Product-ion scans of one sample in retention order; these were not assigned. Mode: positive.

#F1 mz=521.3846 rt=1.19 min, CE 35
83.9672: 433
89.0594: 999
133.0853: 733
134.9010: 561
146.8937: 515
148.9649: 539
164.9201: 491
174.7954: 459
187.8620: 556
278.2555: 579
481.9443: 545
504.3111: 575

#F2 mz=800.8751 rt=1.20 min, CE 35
87.0438: 284
89.0594: 999
123.9348: 376
124.1498: 392
133.0856: 870
158.8712: 659
279.7548: 607
353.2317: 747
545.2354: 619
587.7048: 736

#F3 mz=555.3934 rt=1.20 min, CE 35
81.9008: 270
86.0497: 288
89.0594: 999
133.0854: 705
151.1806: 311
205.9600: 339
318.2354: 326
411.3535: 358
537.0706: 303

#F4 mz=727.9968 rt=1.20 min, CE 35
84.0144: 403
89.0599: 999
110.0918: 370
133.0864: 618
157.8338: 407
177.1130: 658
349.1688: 440
559.8812: 387
639.9025: 516

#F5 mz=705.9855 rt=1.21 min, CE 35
89.0599: 999
121.8471: 534
133.0862: 664
285.3195: 575
613.3734: 622

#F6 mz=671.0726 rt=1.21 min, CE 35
89.0595: 999
133.0856: 733
147.8107: 487
205.8434: 410
399.9102: 462
529.0242: 550
532.9374: 498
616.9177: 498

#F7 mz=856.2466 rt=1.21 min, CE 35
102.0954: 599
133.8552: 794
152.1958: 704
167.1783: 895
213.0011: 999
218.0050: 904
300.1251: 917
407.7513: 993

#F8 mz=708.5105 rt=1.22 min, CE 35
81.0504: 473
89.0597: 999
133.0863: 878
149.9706: 566
339.7819: 505
608.7086: 515
645.6179: 500

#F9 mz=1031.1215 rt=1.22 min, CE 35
237.7652: 812
316.7149: 794
376.1007: 933
457.2423: 906
609.3240: 870
646.8278: 860
654.4576: 999
827.8626: 795

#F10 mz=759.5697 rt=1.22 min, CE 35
121.1257: 614
148.8825: 646
165.0824: 745
184.9917: 708
268.1886: 999
388.6572: 765
494.6543: 854
495.9675: 898
604.6089: 759

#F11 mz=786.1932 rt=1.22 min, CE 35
87.0439: 584
89.0594: 650
99.0408: 434
105.9759: 507
115.8467: 603
136.1805: 606
312.7845: 684
439.3533: 803
616.6879: 828
737.1686: 880
742.2293: 918
759.9266: 999

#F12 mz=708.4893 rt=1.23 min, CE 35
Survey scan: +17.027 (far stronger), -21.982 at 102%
89.0599: 362
133.0865: 179
136.9484: 150
177.1130: 199
227.2017: 289
233.1909: 201
262.2810: 154
277.2171: 180
303.8489: 137
317.8439: 168
327.0783: 326
383.1430: 370
439.2058: 697
495.2691: 813
532.3370: 166
551.3339: 587
607.3959: 465
649.5924: 186
663.4579: 816
708.4977: 999

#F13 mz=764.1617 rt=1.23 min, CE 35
87.1071: 410
89.0595: 861
96.9700: 447
103.0670: 500
122.9536: 685
133.0855: 601
140.9529: 652
164.9199: 839
220.2347: 880
315.0474: 890
347.9639: 957
377.6967: 999
382.2819: 954
508.2574: 881

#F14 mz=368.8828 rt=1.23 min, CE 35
138.1302: 90
145.9215: 89
164.9201: 999
202.7888: 105
232.9067: 268
316.6912: 118
318.8457: 135

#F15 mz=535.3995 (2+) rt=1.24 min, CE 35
102.8089: 70
104.3509: 72
108.4209: 68
108.7347: 88
114.6430: 76
133.0854: 676
134.9946: 95
139.0093: 84
173.4587: 999
173.4681: 204
177.1116: 277
182.4761: 101
215.5286: 108
246.2360: 99
272.8279: 113
311.2949: 141
686.1913: 128
857.7103: 115

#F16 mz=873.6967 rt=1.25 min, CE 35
103.9502: 400
104.8964: 354
105.0702: 402
130.1280: 570
133.0854: 999
164.9407: 533
180.2238: 633
260.1695: 628
275.8447: 693
284.9399: 613
315.1179: 708
553.9623: 726
633.7870: 836
692.4105: 701
747.7489: 749
815.2373: 783

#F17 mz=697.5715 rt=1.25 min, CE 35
89.0593: 999
177.1116: 426
203.8174: 345
309.3330: 360
332.7372: 365
389.3354: 362

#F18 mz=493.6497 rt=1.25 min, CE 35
77.2949: 92
79.2179: 83
79.7497: 93
89.0595: 166
94.4841: 101
109.1535: 88
129.7561: 82
133.0857: 210
173.4548: 438
173.4645: 999
312.5713: 101

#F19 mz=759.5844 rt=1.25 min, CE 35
86.9848: 332
87.0438: 623
89.0594: 999
91.1211: 339
92.1010: 318
97.0689: 358
98.8692: 367
101.8678: 361
118.9744: 404
121.8674: 435
122.9740: 465
133.0856: 974
134.0532: 440
135.9974: 402
150.1719: 465
193.8502: 563
257.3042: 653
264.8171: 594
336.9923: 638
384.1508: 651
553.1290: 687

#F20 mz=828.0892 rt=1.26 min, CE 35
89.0593: 448
133.0856: 999
165.9918: 622
169.0931: 431
267.3070: 463
434.3393: 642

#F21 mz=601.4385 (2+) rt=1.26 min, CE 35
113.1087: 96
116.0435: 97
117.9146: 103
119.6169: 113
123.7533: 109
133.0854: 521
134.0888: 113
138.5836: 107
147.1637: 122
147.3340: 117
147.3436: 162
147.3537: 435
147.3632: 277
147.3739: 201
147.3827: 163
151.9380: 115
173.4628: 999
177.1116: 339
213.5252: 126
263.7421: 132
270.9410: 154
279.8825: 151
416.2575: 205
639.8196: 160

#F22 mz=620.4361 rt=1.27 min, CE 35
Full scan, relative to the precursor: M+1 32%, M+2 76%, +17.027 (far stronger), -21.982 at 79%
87.0439: 146
89.0594: 344
95.1029: 112
116.9823: 116
133.0855: 405
149.8684: 125
168.9305: 103
233.1893: 181
258.1606: 120
277.2151: 252
334.7415: 115
338.8489: 124
370.7007: 123
603.4069: 259
620.4395: 999

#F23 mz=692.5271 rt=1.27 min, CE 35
89.0594: 815
133.0856: 999
177.1117: 651
214.8349: 513
295.8173: 419
322.8296: 411
383.2403: 545
426.7205: 480
466.4814: 419
490.5992: 462
514.5204: 416
648.9395: 405
683.5210: 483

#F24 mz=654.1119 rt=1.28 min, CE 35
161.1922: 69
163.3288: 58
168.1062: 73
168.4033: 65
173.3676: 62
173.4618: 999
177.1118: 263
181.6449: 70
185.1935: 67
208.9743: 83
221.1375: 139
222.5921: 86
353.2160: 85
389.7469: 93
392.7564: 77
613.6128: 92
650.9082: 307
652.4066: 117

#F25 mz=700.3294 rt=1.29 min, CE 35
160.0953: 113
167.9675: 112
168.1068: 127
173.4569: 999
173.4664: 511
177.1116: 759
190.1192: 108
192.7239: 100
199.1245: 247
207.6380: 163
221.1378: 477
221.6397: 134
229.6505: 281
243.1505: 177
251.5073: 114
251.6634: 120
268.4269: 149
273.6765: 147
279.9653: 116
297.8966: 110
306.4886: 117
306.6953: 109
345.7610: 109
370.1336: 122
371.2280: 150
459.2755: 127
466.4078: 149
489.1529: 110
547.3381: 124
554.3469: 130
679.4050: 143
682.8680: 162
683.5257: 322
696.3195: 162
698.3244: 202

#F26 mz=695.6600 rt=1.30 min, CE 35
168.1061: 126
171.6479: 75
173.4547: 245
173.4637: 999
177.1116: 488
184.8892: 87
199.1247: 236
208.1738: 99
215.4123: 91
221.1376: 159
243.1513: 141
309.1907: 103
348.8553: 89
397.1813: 86
417.2227: 89
419.4366: 136
447.1612: 94
496.8344: 95
516.0904: 100
566.6058: 120
686.9954: 129
687.4991: 129
689.4682: 155
689.8042: 222
693.3238: 151
693.5443: 332

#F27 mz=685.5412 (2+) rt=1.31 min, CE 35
124.0801: 139
126.0692: 57
126.7630: 61
129.5232: 53
131.0702: 68
133.0854: 918
134.0193: 55
134.0888: 80
136.2072: 55
137.5197: 68
140.2616: 67
144.3585: 73
146.0931: 75
157.6020: 71
173.4623: 999
177.1116: 512
199.1246: 180
221.1379: 268
222.8086: 98
230.6436: 77
233.4097: 84
243.1504: 100
248.5485: 80
283.1750: 96
799.5096: 89
863.0347: 102
948.8690: 88

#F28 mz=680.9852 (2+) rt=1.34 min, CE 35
119.9629: 57
121.4603: 49
127.9916: 57
133.0854: 519
134.0891: 61
144.7514: 71
147.8403: 60
152.2600: 67
173.4623: 999
177.1117: 408
210.1405: 75
221.1383: 198
229.6526: 80
236.1521: 67
267.4719: 84
299.3417: 83
328.5032: 91
360.2483: 80
439.2032: 82
445.6170: 81
464.1649: 89
466.9910: 96
495.2655: 321
516.6695: 89
551.3287: 127
607.3892: 162
663.4531: 153
841.7568: 86
1018.6500: 84
1323.3822: 100

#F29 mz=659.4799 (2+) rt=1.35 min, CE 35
119.6406: 37
127.7406: 50
133.0854: 382
134.0888: 71
140.5796: 43
173.4618: 999
175.7036: 66
177.1117: 137
199.1245: 78
213.5405: 61
220.6427: 55
226.6813: 56
236.7806: 60
243.6531: 55
295.8345: 70
306.0258: 66
324.1350: 63
459.2747: 76
478.4103: 67
487.1517: 66
601.5939: 67
643.4860: 79
764.1415: 69

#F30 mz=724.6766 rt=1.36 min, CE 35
83.0891: 66
87.0444: 399
89.0601: 999
102.0679: 78
124.0808: 90
133.0866: 651
134.0896: 73
177.1130: 319
187.1979: 66
199.1257: 79
216.9168: 60
221.1392: 92

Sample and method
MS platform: Obitrap ID-X Tribrid
Method: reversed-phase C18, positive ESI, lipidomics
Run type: pooled QC
Sample: material: Bone
Study: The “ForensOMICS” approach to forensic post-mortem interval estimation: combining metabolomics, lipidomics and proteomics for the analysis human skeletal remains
